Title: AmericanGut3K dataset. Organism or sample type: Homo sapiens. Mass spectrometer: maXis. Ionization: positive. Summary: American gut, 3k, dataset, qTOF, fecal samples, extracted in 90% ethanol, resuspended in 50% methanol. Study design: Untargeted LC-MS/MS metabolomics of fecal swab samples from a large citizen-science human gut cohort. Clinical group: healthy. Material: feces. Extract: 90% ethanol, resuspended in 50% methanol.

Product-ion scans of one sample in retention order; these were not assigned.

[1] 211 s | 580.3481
89.058	85
133.085	100
144.077	11
177.111	54
193.048	20
210.116	13
221.135	18
232.130	12
254.140	14
568.852	36
569.352	48
569.859	21
571.333	42
571.832	23
577.361	22
577.866	15
578.367	14
580.347	37

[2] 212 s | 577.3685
89.058	59
133.084	100
134.090	7
177.111	51
188.107	10
221.138	26
243.150	10
295.692	12
560.344	14
560.847	10
561.347	7
568.854	87
569.357	54
569.854	14
571.334	32
571.835	13
575.285	11
577.371	55

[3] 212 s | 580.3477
89.058	100
133.085	98
144.076	15
155.099	19
166.090	24
177.113	56
188.104	19
221.136	30
243.150	15
295.691	17
568.854	38
569.356	32
569.850	19
571.333	36
571.832	17
577.370	17
577.873	22
580.346	31

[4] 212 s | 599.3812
89.058	77
133.085	100
144.076	18
177.111	30
178.114	19
210.118	12
221.137	43
232.127	16
254.144	16
274.175	13
298.168	17
309.189	18
590.869	91
591.369	62
591.872	34
593.345	43
593.853	12
599.382	76

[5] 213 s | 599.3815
89.059	88
131.072	10
133.085	100
144.071	11
177.113	57
210.116	11
221.139	30
265.163	15
274.179	10
276.151	11
295.690	10
582.359	15
590.869	98
591.365	45
591.875	26
593.347	49
593.843	30
599.384	98

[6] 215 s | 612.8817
89.058	61
102.067	7
133.085	100
134.084	7
155.100	11
177.111	36
199.122	10
221.137	12
243.150	12
265.167	10
287.177	7
353.218	11
468.251	9
593.336	16
604.865	7
609.850	12
611.328	40
612.885	17

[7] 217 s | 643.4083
89.058	50
102.067	14
131.069	14
133.084	41
155.097	8
177.111	29
221.137	13
276.156	9
295.690	12
309.189	13
339.719	13
626.387	11
634.894	86
635.402	39
635.901	8
637.375	24
637.882	9
643.409	100

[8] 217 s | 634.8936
89.058	73
90.063	9
111.072	8
115.074	8
124.075	11
133.084	100
134.089	9
155.101	8
166.089	12
177.110	39
199.124	11
221.142	20
243.147	11
265.162	16
626.889	8
631.862	20
633.343	36
634.892	17

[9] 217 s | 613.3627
89.057	91
103.037	58
104.040	15
124.082	25
133.086	100
146.095	14
147.063	20
163.093	14
177.115	32
188.102	14
221.137	56
250.146	14
261.139	18
265.167	25
297.157	22
309.203	13
611.326	41
613.361	70

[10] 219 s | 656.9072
81.069	11
89.058	89
133.084	87
177.110	100
199.125	29
243.153	11
252.167	15
265.169	13
274.181	11
317.697	11
325.200	10
353.218	13
653.391	11
653.878	17
654.378	19
654.871	10
655.359	43
656.910	25

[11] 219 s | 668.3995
87.044	12
89.058	42
133.086	61
155.100	11
177.111	60
221.136	21
265.162	11
295.691	13
309.191	8
648.399	10
656.906	28
657.409	30
657.920	20
659.887	12
665.422	100
665.919	48
666.427	30
668.407	32

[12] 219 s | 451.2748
89.058	97
102.067	12
124.080	43
133.084	100
137.065	12
146.095	15
155.100	14
164.106	12
166.089	47
177.112	44
188.104	43
192.100	15
199.122	24
243.149	17
265.172	31
331.188	19
418.120	12
433.209	12

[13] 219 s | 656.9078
89.058	63
103.039	16
124.079	14
133.085	100
155.098	12
166.090	13
177.110	64
208.139	13
221.137	27
222.144	13
243.146	13
254.141	14
265.156	12
309.186	12
317.699	18
644.868	14
655.345	39
656.906	29

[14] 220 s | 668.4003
87.041	31
89.058	76
124.080	27
133.085	100
155.100	22
166.087	18
175.096	20
177.111	50
221.139	24
243.151	18
254.146	17
265.168	28
656.908	62
659.398	22
665.418	93
665.926	97
666.427	19
668.403	65

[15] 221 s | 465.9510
80.053	16
87.042	20
89.058	71
102.068	16
124.081	9
131.067	9
133.085	100
144.075	9
155.099	16
164.105	13
177.116	36
188.103	28
199.125	26
210.117	10
215.130	9
221.139	25
232.130	11
300.186	11

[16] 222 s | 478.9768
80.053	23
89.059	69
102.066	32
124.083	12
133.085	100
139.052	19
155.099	29
166.089	33
177.112	64
188.099	26
199.123	36
210.117	23
221.134	22
230.155	10
243.153	19
254.142	16
265.161	13
276.150	10

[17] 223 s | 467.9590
87.043	16
89.058	100
90.061	13
111.071	15
133.086	54
134.090	8
144.078	22
155.097	12
168.049	13
175.093	10
177.112	54
191.768	7
203.138	8
215.131	33
221.141	35
242.156	9
257.817	7
435.264	8

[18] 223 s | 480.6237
80.053	28
87.041	28
89.058	98
102.068	18
103.038	20
124.077	39
133.084	80
146.093	15
155.098	31
166.088	13
177.111	100
188.105	13
199.123	17
210.115	16
221.137	40
243.152	16
254.142	14
265.170	13

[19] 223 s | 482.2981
80.052	19
89.058	100
102.064	12
124.079	17
133.086	75
144.075	14
146.093	23
155.097	33
166.089	21
177.111	54
188.103	15
190.117	11
199.128	19
210.113	13
221.138	26
232.128	18
254.143	12
265.165	11

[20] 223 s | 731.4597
80.053	12
89.058	100
124.077	15
133.086	52
141.054	11
177.114	23
188.104	12
219.119	15
221.136	38
368.121	10
441.245	10
450.794	10
451.524	13
613.338	15
722.949	27
723.948	20
729.347	15
731.459	92

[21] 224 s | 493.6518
87.043	35
89.058	88
102.067	11
124.079	31
133.086	100
144.079	19
155.100	30
166.090	34
177.109	50
188.102	12
210.128	14
221.140	37
232.129	16
233.069	17
243.153	19
279.817	15
459.276	12
481.265	12

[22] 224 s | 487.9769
80.052	24
87.042	27
89.058	100
103.037	30
124.081	19
133.085	66
166.089	39
168.105	19
177.111	39
188.102	21
199.125	35
210.114	17
221.135	32
243.148	22
252.161	17
265.169	20
283.162	20
283.191	17

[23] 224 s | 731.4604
89.058	40
117.090	13
133.085	46
166.073	11
166.090	12
177.111	16
223.138	10
230.102	9
283.164	10
318.205	11
328.207	10
436.244	11
453.990	10
722.942	35
723.462	9
723.966	10
724.451	18
731.461	100

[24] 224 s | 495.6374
87.041	23
89.058	53
124.080	25
133.085	100
144.081	15
155.094	12
166.089	13
177.111	43
188.101	14
199.088	10
199.125	23
210.113	23
212.127	10
221.139	26
232.130	13
252.160	11
276.153	18
430.250	12

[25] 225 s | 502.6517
89.058	100
102.067	33
113.061	13
124.077	9
133.084	89
146.095	12
155.088	10
159.110	8
175.099	8
177.112	44
188.100	11
199.128	11
221.139	35
243.145	9
309.191	8
367.173	8
468.307	8
470.234	9

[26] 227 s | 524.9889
87.043	31
89.058	85
102.062	11
124.080	16
131.069	10
133.085	100
144.077	11
155.101	19
177.112	76
188.103	30
199.126	20
210.117	11
221.141	46
232.128	21
243.151	18
254.142	13
265.162	14
517.656	10

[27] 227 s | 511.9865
89.058	93
102.068	24
103.038	31
124.082	24
133.085	100
134.091	12
146.091	14
155.098	11
177.113	48
215.128	27
221.137	19
232.125	16
235.798	16
253.123	13
259.155	16
265.153	9
497.298	12
498.304	9

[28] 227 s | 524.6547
80.056	18
87.042	15
89.058	100
102.068	31
124.083	21
133.085	100
134.088	15
144.078	12
146.087	11
166.092	13
168.107	13
177.111	85
199.122	23
221.137	35
243.157	14
254.143	14
265.162	18
519.313	12

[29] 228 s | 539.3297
89.058	100
102.063	10
107.069	8
124.078	13
133.085	75
144.075	12
155.097	19
166.090	11
168.111	9
177.111	36
199.128	14
210.112	14
215.126	24
221.138	21
232.132	16
254.142	22
263.148	9
276.161	9

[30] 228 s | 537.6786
87.042	19
89.059	100
102.067	14
124.079	15
133.084	89
144.078	14
146.094	17
155.096	13
166.089	13
177.112	62
199.125	15
210.118	10
221.139	51
232.132	27
285.848	11
526.668	15
532.698	12
533.987	10

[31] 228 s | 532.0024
87.042	19
89.059	100
102.068	28
124.081	45
133.086	49
134.089	32
144.075	27
146.093	16
155.097	27
166.090	19
177.109	71
188.102	21
199.125	46
221.138	53
232.131	19
235.788	17
243.146	16
314.861	17

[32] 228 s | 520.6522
87.043	17
89.058	56
103.037	10
111.053	12
111.076	22
124.078	22
131.068	13
133.085	100
134.087	11
146.092	15
155.098	39
168.107	28
177.113	63
199.121	24
221.141	20
243.149	11
327.199	13
506.307	12

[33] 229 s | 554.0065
89.058	96
124.079	16
133.086	100
144.075	20
166.091	23
177.111	28
188.104	37
210.112	15
215.126	30
221.135	63
283.180	18
309.194	16
393.206	17
541.319	18
547.020	16
547.343	19
548.330	35
548.668	20

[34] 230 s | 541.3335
80.054	40
89.058	51
103.035	13
124.080	30
131.071	12
133.085	100
146.091	22
155.099	21
166.090	22
175.095	14
177.111	92
188.102	16
199.123	22
215.128	20
221.138	19
222.141	23
276.160	13
538.979	15

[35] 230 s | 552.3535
80.054	14
87.043	14
89.058	72
102.068	16
124.078	19
131.070	16
133.085	100
146.091	14
155.100	25
168.110	9
177.112	62
186.115	9
199.126	10
221.137	29
265.165	17
309.187	8
371.229	8
548.340	12

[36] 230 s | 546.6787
87.045	24
89.058	66
124.079	14
133.084	100
146.092	16
155.100	45
166.096	22
177.112	67
178.117	20
190.124	13
199.119	16
210.120	15
212.130	16
221.136	44
243.150	12
265.166	20
287.170	13
306.208	14

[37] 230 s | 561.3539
89.058	100
124.082	22
133.085	84
146.094	14
166.093	13
177.110	42
199.126	19
215.126	53
219.119	10
221.138	55
232.126	12
243.156	17
254.141	14
305.156	12
309.198	13
339.720	10
525.303	11
558.349	19

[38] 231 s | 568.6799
89.059	71
102.067	18
124.081	10
133.085	100
134.087	11
146.094	11
155.098	36
177.112	30
188.101	13
210.115	15
215.131	10
221.139	29
239.145	14
252.170	10
265.164	27
364.210	13
563.334	15
565.007	13

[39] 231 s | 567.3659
80.053	18
87.042	23
89.058	96
102.064	27
124.077	17
133.086	100
144.074	16
146.092	15
155.096	41
168.106	15
177.110	61
188.103	19
199.126	44
221.139	53
243.151	19
265.168	15
557.336	18
561.343	17

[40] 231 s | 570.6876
89.058	87
124.079	28
131.069	24
133.084	100
144.078	15
146.094	19
155.098	35
166.089	28
177.112	74
188.104	21
199.124	32
210.118	12
221.139	36
243.154	14
265.164	30
279.822	14
301.845	13
563.009	20

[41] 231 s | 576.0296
89.059	100
133.084	96
144.077	22
155.099	26
166.088	23
173.080	15
177.111	28
178.117	17
188.103	17
193.896	12
221.135	42
239.129	11
243.147	26
265.168	13
270.830	12
295.688	20
548.493	14
567.669	12

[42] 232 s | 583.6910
87.042	15
89.058	100
133.085	51
155.101	13
177.112	55
188.100	13
215.128	35
221.138	24
243.150	27
259.153	11
265.156	16
548.657	13
567.339	16
576.028	24
576.373	14
576.702	12
577.677	13
578.027	11

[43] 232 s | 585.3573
89.058	56
102.066	12
133.085	100
146.093	11
166.089	11
177.112	62
188.105	13
199.124	18
210.114	14
215.120	13
221.138	23
243.145	11
254.146	13
265.168	18
279.827	12
309.186	15
583.353	15
585.351	16

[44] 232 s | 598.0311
87.042	25
89.058	97
133.084	84
177.112	100
199.124	23
215.127	68
221.140	26
243.154	27
254.141	31
263.131	29
364.204	23
585.358	22
590.699	24
592.354	60
592.693	45
593.029	34
596.378	28
598.040	23

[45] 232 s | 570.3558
80.054	24
89.058	65
103.075	13
124.079	26
131.066	28
133.085	100
146.091	16
177.112	85
199.120	19
210.121	22
215.121	21
221.137	40
232.131	19
283.092	18
336.865	16
407.187	14
439.325	15
566.008	17

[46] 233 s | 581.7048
80.054	25
87.043	12
89.058	40
90.065	9
117.090	12
124.076	27
131.069	9
133.085	100
146.092	15
155.099	14
166.089	17
177.112	69
178.115	10
188.106	9
199.119	13
221.137	62
243.152	12
265.166	12

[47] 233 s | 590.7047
87.046	22
89.058	89
102.065	14
117.088	36
124.075	15
131.069	22
133.085	100
135.090	20
144.077	30
146.093	20
177.112	42
188.102	17
199.124	31
221.134	27
239.115	20
265.146	21
275.148	14
481.102	17

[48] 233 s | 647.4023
87.042	5
89.059	7
133.083	12
189.109	5
197.115	5
215.128	100
216.134	9
241.146	5
259.149	11
260.154	6
303.177	11
347.209	9
348.216	6
463.758	5
523.313	4
611.372	10
629.381	9
647.401	29

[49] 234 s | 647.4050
89.056	14
133.086	13
175.097	5
177.111	9
197.116	6
215.128	100
216.131	13
218.098	4
221.135	5
254.072	4
259.153	16
283.179	5
303.179	16
347.207	9
611.369	17
629.378	22
630.394	9
647.414	25

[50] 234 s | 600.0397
87.868	11
89.059	45
90.062	12
109.014	12
124.079	23
131.070	12
133.086	100
144.078	16
155.100	14
162.092	12
177.111	52
215.126	24
221.136	53
232.126	14
265.164	11
283.187	12
481.262	17
592.687	11

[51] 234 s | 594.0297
89.059	97
102.066	32
113.061	16
133.086	100
134.085	16
154.092	16
155.101	39
164.104	19
175.098	14
177.112	60
188.106	32
221.133	18
243.149	15
437.248	13
464.169	12
591.324	13
591.366	19
592.344	22

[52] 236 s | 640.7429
80.053	16
89.059	100
133.083	62
144.075	23
155.093	18
177.113	50
188.103	21
221.135	22
232.130	12
243.160	25
278.147	14
309.173	12
561.322	11
631.401	11
634.728	13
635.078	14
635.412	22
640.738	12

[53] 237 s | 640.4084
80.055	12
87.042	21
89.057	43
102.067	11
124.078	10
126.104	11
133.085	100
144.077	9
146.094	10
155.098	21
175.093	12
177.109	63
188.105	10
199.125	16
243.118	12
298.173	10
371.225	14
411.085	10

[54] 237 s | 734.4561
89.058	25
133.088	22
143.108	10
177.109	26
188.102	11
215.128	72
216.128	14
240.183	10
259.148	14
283.173	13
303.178	11
329.201	9
347.210	10
579.063	9
699.406	16
717.422	16
718.428	9
734.460	100

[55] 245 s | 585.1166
80.054	8
89.057	53
124.079	15
133.085	100
134.088	13
144.081	9
146.092	15
155.098	18
166.095	16
175.099	11
177.111	30
190.113	10
199.132	32
221.138	14
254.141	11
295.686	16
406.180	9
564.383	11

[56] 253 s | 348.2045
85.063	18
89.064	16
93.067	8
95.049	17
105.068	8
109.104	7
151.113	47
186.032	7
199.167	8
211.131	100
212.138	21
242.898	7
244.159	9
267.229	13
271.150	8
273.336	11
323.096	8
329.188	10

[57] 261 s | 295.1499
82.052	5
85.062	8
136.119	8
149.131	7
153.101	4
153.128	5
173.028	5
175.111	11
206.140	8
235.133	4
243.179	9
247.032	6
249.158	6
275.153	7
283.900	7
287.199	7
293.139	5
295.148	100

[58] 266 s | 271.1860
133.089	5
142.068	7
151.099	6
160.927	9
165.091	8
211.037	13
222.182	5
225.076	7
227.013	5
237.103	10
244.050	7
257.141	6
271.185	100

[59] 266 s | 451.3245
76.038	7
135.119	5
145.099	8
148.120	6
161.129	12
175.108	8
189.164	6
199.145	10
201.157	5
225.164	7
241.190	5
321.256	7
339.266	17
340.271	7
414.299	100
415.299	24
432.312	26
433.319	5

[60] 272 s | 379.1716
81.068	33
136.120	36
155.083	47
159.109	53
186.832	24
242.186	24
259.130	27
260.779	29
261.127	33
267.150	34
280.945	33
298.172	29
319.149	100
321.165	39
349.156	47
359.229	29
363.229	24
377.195	46
